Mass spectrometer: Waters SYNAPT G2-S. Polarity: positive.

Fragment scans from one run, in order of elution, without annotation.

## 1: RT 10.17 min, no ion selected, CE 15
89.060:953 133.086:942 177.112:399 184.073:999 283.263:480 309.278:337 311.294:446 337.105:391 365.136:491 413.266:300 441.298:260 495.266:422 522.597:229 550.628:575 551.328:240 685.436:273 812.617:434 813.619:242

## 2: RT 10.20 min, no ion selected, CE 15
89.060:999 133.086:907 177.112:419 184.073:815 283.263:507 309.278:353 311.294:484 337.105:406 365.136:488 413.266:313 441.298:304 495.266:368 522.597:245 550.628:622 551.631:245 685.436:256 812.617:375 813.618:226

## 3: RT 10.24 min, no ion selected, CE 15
89.060:999 133.086:911 177.112:467 184.073:862 283.263:511 309.279:359 311.294:468 337.104:399 365.136:537 413.265:340 441.297:293 495.266:402 522.597:270 550.628:765 551.632:342 685.435:266 812.617:424 813.619:233

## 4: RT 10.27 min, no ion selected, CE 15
89.060:999 133.086:861 177.112:427 184.074:917 283.263:488 309.279:354 311.294:450 337.105:352 365.136:527 413.267:262 441.298:305 495.266:321 522.597:268 550.628:860 551.632:353 685.435:251 812.617:414 813.618:225

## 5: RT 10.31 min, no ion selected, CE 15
89.060:985 133.086:861 177.112:443 184.074:777 227.201:203 283.263:523 309.279:332 311.294:456 337.105:349 365.136:483 413.266:293 441.298:286 495.265:290 522.596:228 550.629:999 551.632:423 685.435:194 812.617:356

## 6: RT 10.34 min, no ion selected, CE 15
87.044:178 89.060:726 133.086:681 177.112:331 184.073:452 283.263:378 309.278:244 311.295:368 337.105:269 365.136:386 413.266:237 441.297:212 495.265:235 522.596:205 550.628:999 551.632:394 663.496:181 812.615:202

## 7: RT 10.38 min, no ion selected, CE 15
87.044:136 89.060:643 105.070:138 133.086:556 177.112:291 184.074:339 283.263:313 309.279:228 311.294:284 337.104:239 365.135:321 413.266:214 441.297:174 495.265:178 522.597:159 550.628:999 551.631:409 679.511:141

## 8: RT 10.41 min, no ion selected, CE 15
87.044:115 89.060:495 105.070:116 133.086:466 177.112:224 184.074:229 227.201:100 283.263:239 309.279:189 311.294:221 337.105:187 365.136:271 413.266:156 441.298:141 495.266:129 522.596:128 550.628:999 551.632:383

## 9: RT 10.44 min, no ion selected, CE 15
87.044:82 89.060:400 105.070:80 133.086:382 177.112:171 184.073:153 283.263:231 309.279:143 311.294:177 337.105:142 365.136:199 413.265:129 441.297:126 495.266:100 522.597:121 550.629:999 551.632:432 679.512:82

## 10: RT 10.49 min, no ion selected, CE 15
89.060:326 133.086:320 177.112:152 184.074:98 227.201:72 283.263:176 309.279:112 311.295:147 337.105:131 365.136:175 413.266:83 441.297:78 495.266:73 522.597:84 550.628:999 551.632:409 552.635:86 679.512:73

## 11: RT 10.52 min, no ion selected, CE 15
87.044:59 89.060:270 105.070:63 133.086:249 177.112:118 184.073:71 283.263:141 309.279:101 311.295:119 337.105:100 365.136:140 413.266:83 441.297:86 495.265:61 522.597:83 550.628:999 551.632:403 552.635:89

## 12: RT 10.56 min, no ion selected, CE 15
89.060:246 133.086:219 177.112:106 184.073:60 283.263:123 309.278:86 311.294:108 337.104:93 365.136:131 413.267:77 441.297:67 495.266:53 522.597:66 550.628:999 551.631:402 552.635:85 629.550:60 653.550:53

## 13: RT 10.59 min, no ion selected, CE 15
87.044:53 89.060:231 133.086:208 177.112:107 283.263:122 309.279:78 311.294:112 337.105:90 365.137:121 413.266:61 441.297:65 495.265:53 522.597:62 550.628:999 551.632:413 552.636:86 629.549:97 653.551:54

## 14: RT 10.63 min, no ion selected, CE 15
89.060:228 133.086:195 177.112:102 283.263:107 309.279:76 311.294:94 337.105:70 365.136:118 413.266:68 441.298:63 495.265:49 522.596:53 550.628:999 551.632:393 552.634:80 629.550:104 630.552:47 679.512:47

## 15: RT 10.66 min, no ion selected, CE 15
87.044:48 89.060:218 133.086:203 177.112:91 184.073:48 283.263:115 309.279:64 311.294:91 337.105:84 365.136:104 413.266:58 441.298:56 495.266:47 522.596:60 550.628:999 551.632:396 552.635:82 629.550:84

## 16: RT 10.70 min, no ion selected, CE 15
87.044:53 89.060:220 133.086:197 177.112:96 184.074:89 283.263:112 309.279:71 311.295:93 337.105:75 365.136:112 413.266:71 441.297:67 495.266:44 522.597:59 550.628:999 551.632:401 552.635:76 629.550:57

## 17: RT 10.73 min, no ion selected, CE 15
87.044:49 89.060:198 105.070:41 133.086:188 177.112:86 184.073:163 283.263:106 309.279:60 311.294:88 337.104:75 365.136:108 413.266:59 441.296:51 495.266:52 522.597:48 550.628:999 551.631:421 552.634:72

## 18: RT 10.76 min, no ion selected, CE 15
89.060:203 133.086:189 177.112:85 184.073:302 283.263:100 309.279:65 311.295:85 337.105:70 365.136:101 413.266:68 441.297:64 522.597:59 550.628:999 551.632:414 552.635:78 812.616:99 813.617:54 838.632:58

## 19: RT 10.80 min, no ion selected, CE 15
89.060:197 133.086:180 177.112:83 184.073:447 283.263:98 309.278:66 311.294:82 337.105:70 365.136:102 413.266:51 441.297:62 522.596:48 550.628:999 551.631:409 552.635:77 812.616:163 813.618:81 838.631:75

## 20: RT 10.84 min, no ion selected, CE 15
89.060:195 133.086:175 177.112:94 184.073:596 283.263:100 309.279:62 311.294:81 337.104:72 365.136:87 413.267:61 441.298:53 522.597:49 550.628:999 551.632:398 552.635:93 812.616:187 813.618:96 838.632:67

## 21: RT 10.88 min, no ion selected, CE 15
89.060:171 133.086:154 177.112:83 184.073:489 283.263:93 309.279:59 311.294:73 337.105:70 365.136:88 413.266:56 441.298:56 495.266:44 522.597:48 550.629:999 551.632:384 552.635:77 812.616:154 813.619:85

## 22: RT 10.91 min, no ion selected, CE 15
89.060:182 133.086:173 177.112:86 184.073:445 283.263:103 309.279:66 311.294:78 337.105:64 365.136:101 413.266:62 441.297:60 522.596:48 550.628:999 551.632:408 552.635:82 759.637:48 812.617:113 813.619:52

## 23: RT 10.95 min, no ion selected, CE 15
89.060:183 133.086:165 177.112:81 184.073:347 227.200:43 283.264:96 309.278:59 311.295:69 337.105:72 365.136:95 413.266:51 441.297:59 522.597:52 550.629:999 551.632:412 552.635:80 759.637:44 812.617:65

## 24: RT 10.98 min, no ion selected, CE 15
87.044:50 89.060:182 133.086:176 177.112:82 184.073:306 283.263:109 309.279:66 311.294:77 337.105:65 365.136:98 413.267:58 441.298:58 495.266:45 522.598:43 550.628:999 551.632:437 552.635:78 762.600:53

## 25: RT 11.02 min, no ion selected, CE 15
87.044:42 89.060:180 133.086:166 177.112:90 184.074:256 283.263:102 309.279:65 311.294:75 337.105:71 365.136:92 413.265:57 441.298:57 495.267:42 522.596:52 550.629:999 551.632:384 552.635:81 762.600:61

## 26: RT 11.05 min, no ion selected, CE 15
87.044:44 89.060:193 133.086:200 177.112:84 184.073:223 283.263:110 309.279:63 311.294:77 337.105:76 365.136:102 413.266:56 441.297:62 495.266:48 522.596:54 550.628:999 551.631:430 552.635:84 762.598:65

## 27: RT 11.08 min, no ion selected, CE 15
87.044:44 89.060:198 133.086:164 177.112:83 184.074:179 283.263:96 309.279:62 311.295:77 337.105:69 365.136:91 413.266:57 441.298:61 495.266:46 522.597:55 550.628:999 551.632:397 552.635:80 762.601:46

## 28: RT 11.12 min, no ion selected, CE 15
87.044:38 89.060:189 133.086:175 177.112:79 184.073:185 283.263:97 309.279:62 311.294:72 337.105:66 365.136:97 413.266:61 441.297:54 495.265:38 522.597:49 550.628:999 551.631:397 552.635:75 788.613:50

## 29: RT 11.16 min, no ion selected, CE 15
89.060:183 133.086:172 177.112:85 184.073:278 283.263:95 309.279:59 311.294:74 337.105:80 365.135:110 413.266:58 441.298:47 495.265:42 522.597:51 550.628:999 551.632:398 552.635:83 788.615:148 789.619:73

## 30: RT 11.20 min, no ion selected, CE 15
89.060:201 133.086:183 177.112:97 184.074:468 283.263:106 309.279:65 311.294:83 337.105:74 365.136:96 413.266:67 441.298:64 522.598:53 550.629:999 551.632:430 552.636:79 589.480:73 788.617:213 789.619:110

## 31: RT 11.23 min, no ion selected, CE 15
89.060:202 133.086:193 177.112:90 184.073:671 283.263:106 309.278:66 311.295:81 337.105:75 365.136:100 413.266:64 441.298:55 522.597:58 550.629:999 551.632:413 552.635:67 589.480:68 788.616:328 789.619:141

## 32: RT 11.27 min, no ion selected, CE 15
89.060:193 133.086:161 177.112:81 184.073:999 283.263:99 309.279:60 311.295:74 337.105:72 365.136:98 550.629:923 551.632:375 552.636:76 589.481:60 788.617:436 789.620:220 790.623:57 810.598:69 811.669:74

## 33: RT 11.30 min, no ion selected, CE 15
86.097:40 89.060:106 133.086:104 177.112:55 184.074:999 185.077:49 283.263:59 311.295:46 337.106:44 365.136:60 550.629:532 551.632:210 552.636:38 788.617:462 789.620:217 790.624:56 810.599:66 811.669:57

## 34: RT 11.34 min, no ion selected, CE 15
86.097:40 89.060:71 133.086:66 177.112:31 184.073:999 185.077:52 283.263:40 311.294:31 365.136:32 550.628:332 551.632:135 788.616:497 789.619:232 790.623:60 810.598:71 811.601:37 811.669:40 826.571:33

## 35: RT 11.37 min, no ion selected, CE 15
86.097:39 89.060:52 133.086:49 184.073:999 185.077:49 550.628:255 551.632:101 788.616:529 789.619:244 790.623:67 810.598:77 811.601:38 826.572:32

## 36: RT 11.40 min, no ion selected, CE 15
86.097:37 89.060:57 133.086:55 184.073:999 185.077:52 550.628:251 551.631:103 788.616:595 789.619:280 790.622:69 810.597:86 811.601:44 826.571:36

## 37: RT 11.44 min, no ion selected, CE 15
86.097:39 89.060:71 133.086:73 177.112:30 184.073:999 185.077:50 283.263:38 365.136:36 550.629:303 551.632:130 788.617:589 789.620:287 790.623:74 810.598:86 811.602:45 826.572:39

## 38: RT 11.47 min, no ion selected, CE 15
89.060:121 133.086:102 177.112:53 184.073:999 185.077:51 283.263:59 311.294:53 337.105:42 365.136:54 550.628:464 551.632:192 552.635:39 788.616:658 789.618:304 790.622:81 810.598:84 811.600:42 826.571:40

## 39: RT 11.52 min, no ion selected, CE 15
89.060:238 133.086:216 177.112:115 184.074:999 264.268:81 283.263:135 309.279:79 311.295:103 337.104:88 365.136:127 441.297:79 550.628:932 551.632:381 588.533:98 788.616:624 789.620:300 790.622:83 810.599:92

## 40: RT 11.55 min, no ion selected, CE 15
89.060:280 133.086:282 177.112:132 184.074:683 264.269:124 283.263:164 309.278:95 311.295:125 337.105:106 365.136:153 441.297:92 522.597:82 550.628:999 551.632:409 552.635:88 588.532:190 788.615:417 789.619:194

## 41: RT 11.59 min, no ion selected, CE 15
89.060:318 133.086:310 177.112:142 184.073:439 264.269:161 283.263:175 309.279:105 311.294:140 337.105:131 365.135:187 413.266:102 441.297:102 550.628:999 551.631:384 588.533:227 589.534:98 788.616:224 789.620:116

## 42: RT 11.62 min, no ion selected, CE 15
87.044:92 89.060:391 133.086:344 177.112:159 184.073:319 264.268:150 283.263:221 309.279:129 311.295:166 337.105:160 365.136:199 413.266:112 441.298:106 522.597:89 550.628:999 551.632:390 588.532:221 788.616:161

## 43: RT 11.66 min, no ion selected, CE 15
87.045:96 89.060:432 133.087:399 177.113:179 184.074:292 264.270:105 283.264:228 309.280:134 311.296:195 337.105:166 365.137:233 413.267:134 441.299:120 522.599:123 550.630:999 551.633:392 588.534:178 788.618:113

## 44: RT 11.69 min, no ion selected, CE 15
87.044:101 89.060:483 133.086:433 177.112:196 184.074:291 283.264:249 309.279:155 311.294:237 337.105:181 365.136:261 413.267:159 441.298:140 495.267:102 522.597:131 550.629:999 551.632:402 588.533:104 788.616:93

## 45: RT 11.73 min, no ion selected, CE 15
87.044:96 89.060:461 133.086:464 177.112:227 184.074:252 227.201:103 283.263:255 309.278:157 311.294:230 337.105:185 365.136:252 413.266:149 441.297:160 495.266:98 522.597:128 550.628:999 551.631:396 679.511:95

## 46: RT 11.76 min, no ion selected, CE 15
87.044:112 89.060:539 105.070:103 133.086:463 177.112:216 184.073:280 227.200:108 283.264:268 309.278:168 311.294:274 337.104:187 365.136:247 413.266:150 441.298:145 495.266:117 522.597:146 550.628:999 551.631:435

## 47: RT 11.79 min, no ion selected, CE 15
87.044:122 89.060:545 105.070:116 133.086:508 177.112:244 184.074:301 227.201:116 283.263:257 309.279:172 311.294:272 337.104:197 365.136:284 413.266:155 441.298:143 495.266:118 522.597:139 550.628:999 551.632:429

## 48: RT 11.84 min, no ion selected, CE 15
87.044:123 89.060:513 133.086:468 177.112:208 184.073:265 227.201:105 283.263:286 309.279:161 311.295:291 337.105:216 365.136:284 413.265:143 441.298:137 522.598:137 550.628:999 551.632:443 615.495:111 679.513:104

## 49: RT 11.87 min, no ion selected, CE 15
89.060:491 133.086:465 177.112:231 184.074:233 227.201:112 283.263:271 309.278:153 311.294:272 337.105:194 365.136:285 413.266:158 441.297:162 495.265:125 522.597:140 550.629:999 551.631:400 615.495:190 679.512:114

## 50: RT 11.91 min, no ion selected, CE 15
87.045:112 89.060:514 133.086:459 177.112:238 184.074:182 283.263:270 309.279:171 311.295:313 337.105:209 365.137:259 413.266:161 441.298:161 495.266:112 522.597:141 550.629:999 551.632:430 615.496:168 679.512:106

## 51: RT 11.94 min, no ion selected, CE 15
87.044:120 89.060:561 133.086:519 177.112:249 184.073:176 283.263:276 309.279:178 311.294:324 337.105:205 365.136:274 413.266:162 441.298:170 495.265:131 522.597:146 550.628:999 551.632:429 615.497:126 679.512:120

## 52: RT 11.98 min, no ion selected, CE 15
87.044:122 89.060:528 105.070:117 133.086:507 177.112:240 184.073:149 227.201:98 283.263:283 309.279:171 311.295:309 337.105:220 365.136:278 413.266:159 441.298:168 495.266:111 522.598:142 550.628:999 551.632:436

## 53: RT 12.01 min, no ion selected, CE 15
87.044:116 89.060:538 105.070:111 133.086:541 177.112:258 184.074:142 227.200:121 283.263:319 309.279:175 311.295:319 337.105:225 365.136:301 413.267:159 441.297:168 495.265:131 522.597:142 550.628:999 551.632:431

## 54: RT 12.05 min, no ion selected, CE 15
87.044:113 89.060:515 105.070:114 133.086:505 177.112:236 184.074:152 283.263:288 309.279:166 311.294:298 337.105:199 365.137:264 413.266:169 441.297:184 495.265:118 522.597:140 550.628:999 551.632:395 679.513:114

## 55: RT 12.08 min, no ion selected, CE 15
87.044:122 89.060:549 133.086:538 177.112:241 184.074:157 283.263:317 309.278:195 311.294:334 337.105:192 365.136:298 413.266:188 441.298:183 495.265:124 522.597:145 550.628:999 551.632:420 679.512:133 701.492:112

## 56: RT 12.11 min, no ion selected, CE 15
87.044:126 89.060:582 133.086:511 177.112:253 184.073:172 227.201:113 283.263:305 309.279:190 311.294:352 337.104:208 365.136:304 413.266:175 441.297:169 495.266:129 522.597:160 550.629:999 551.631:438 605.550:144

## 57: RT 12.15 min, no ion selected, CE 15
87.044:124 89.060:531 133.086:494 177.112:234 184.074:166 227.200:110 283.263:288 309.279:165 311.295:308 337.105:175 365.136:273 413.267:181 441.296:163 495.266:128 522.597:126 550.629:999 551.632:417 605.550:166

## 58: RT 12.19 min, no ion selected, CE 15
87.044:118 89.060:545 105.070:115 117.091:111 133.086:490 177.112:263 184.073:148 283.263:288 309.278:180 311.294:328 337.105:197 365.135:276 413.266:172 441.297:182 522.596:156 550.628:999 551.631:416 605.550:182

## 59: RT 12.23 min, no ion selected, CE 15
89.060:547 105.070:118 133.086:510 177.112:229 184.073:145 227.201:123 283.264:320 309.279:183 311.294:323 337.105:196 365.136:291 413.267:151 441.298:156 495.266:120 522.597:136 550.629:999 551.632:436 605.550:139

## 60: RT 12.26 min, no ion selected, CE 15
87.044:117 89.060:545 105.070:120 117.091:109 133.086:480 177.112:245 283.263:311 309.279:186 311.294:366 337.105:223 365.136:276 413.266:178 441.297:165 495.266:123 522.597:146 550.628:999 551.631:416 679.512:116

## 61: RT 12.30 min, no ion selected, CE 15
87.044:109 89.060:524 117.091:101 133.086:489 177.112:229 184.073:121 227.201:112 283.263:291 309.279:175 311.294:328 337.105:181 365.136:275 413.266:161 441.298:162 495.267:115 522.598:158 550.629:999 551.631:400

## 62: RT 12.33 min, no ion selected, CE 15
87.044:128 89.060:572 133.086:517 177.112:259 184.073:111 227.201:108 283.263:271 309.279:198 311.294:348 337.105:214 365.136:295 413.267:180 441.297:147 495.266:116 522.596:144 550.629:999 551.632:413 679.511:109

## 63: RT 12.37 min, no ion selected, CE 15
87.044:113 89.060:569 105.070:117 133.086:507 177.112:257 184.074:134 227.200:112 283.263:283 309.279:196 311.294:320 337.105:216 365.136:279 413.266:188 441.297:190 495.266:119 522.597:146 550.628:999 551.631:397

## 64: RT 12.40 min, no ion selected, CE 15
87.044:117 89.060:539 105.070:121 133.086:489 177.112:238 184.074:141 227.201:108 283.263:307 309.279:175 311.294:311 337.105:215 365.136:270 413.266:176 441.297:175 495.265:107 522.597:127 550.628:999 551.632:417

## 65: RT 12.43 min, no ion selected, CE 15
87.044:115 89.060:540 105.070:111 133.086:470 177.112:228 184.074:147 283.263:263 309.279:178 311.295:292 337.105:204 365.136:247 413.266:158 441.298:155 495.266:110 522.598:139 550.629:999 551.632:410 679.512:110

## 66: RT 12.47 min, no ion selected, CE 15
87.044:129 89.060:548 105.070:125 133.086:502 177.112:249 184.073:184 227.201:122 283.263:293 309.279:187 311.294:324 337.105:218 365.136:294 413.266:172 441.297:187 495.266:123 522.597:134 550.629:999 551.632:422

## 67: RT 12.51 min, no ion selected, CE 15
87.044:116 89.060:540 105.070:107 133.086:500 177.112:224 184.074:186 283.263:273 309.279:183 311.295:325 337.104:179 365.136:271 413.266:124 441.297:125 495.266:117 522.598:125 550.628:999 551.631:418 679.512:105

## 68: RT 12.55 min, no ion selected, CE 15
87.044:114 89.060:521 105.070:111 133.086:501 177.112:240 184.073:174 227.201:118 283.263:266 309.279:169 311.294:304 337.105:207 365.137:282 413.265:163 441.297:140 522.597:131 550.628:999 551.631:389 767.600:115

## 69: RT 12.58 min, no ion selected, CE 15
87.044:128 89.060:534 105.070:111 133.086:521 177.112:230 184.073:156 283.263:312 309.279:194 311.294:330 337.105:197 365.136:289 413.267:181 441.297:162 495.266:130 522.597:150 550.628:999 551.631:401 587.548:111

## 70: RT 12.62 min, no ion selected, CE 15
87.044:121 89.060:459 105.070:119 133.086:491 177.112:216 184.074:142 283.263:283 309.279:163 311.294:299 337.105:210 365.136:281 413.266:159 441.297:158 522.597:145 550.628:999 551.631:425 587.549:144 767.601:115

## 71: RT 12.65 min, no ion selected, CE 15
87.044:120 89.060:536 133.086:468 177.112:241 282.279:116 283.263:305 309.279:182 311.294:300 337.105:200 365.136:273 413.266:164 441.298:146 495.265:122 522.597:156 550.629:999 551.632:448 587.549:135 767.599:125

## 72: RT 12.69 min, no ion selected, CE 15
87.044:117 89.060:565 105.070:119 133.086:527 177.112:240 283.263:301 309.279:190 311.294:312 337.105:200 365.136:284 413.266:167 441.297:169 495.266:118 522.597:130 550.629:999 551.632:392 587.549:149 767.601:137

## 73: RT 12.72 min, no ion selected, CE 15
87.044:118 89.060:531 105.070:114 133.086:468 177.112:239 282.279:109 283.263:275 309.279:172 311.295:265 337.105:193 365.136:286 413.266:166 441.297:160 495.265:110 522.596:155 550.629:999 551.632:387 587.547:149

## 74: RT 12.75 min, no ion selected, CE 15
89.060:543 105.070:110 133.086:521 177.112:232 227.200:114 283.263:291 309.279:191 311.295:292 337.105:195 365.137:252 413.268:176 441.298:170 495.267:116 522.598:149 550.629:999 551.632:434 587.548:126 767.600:125
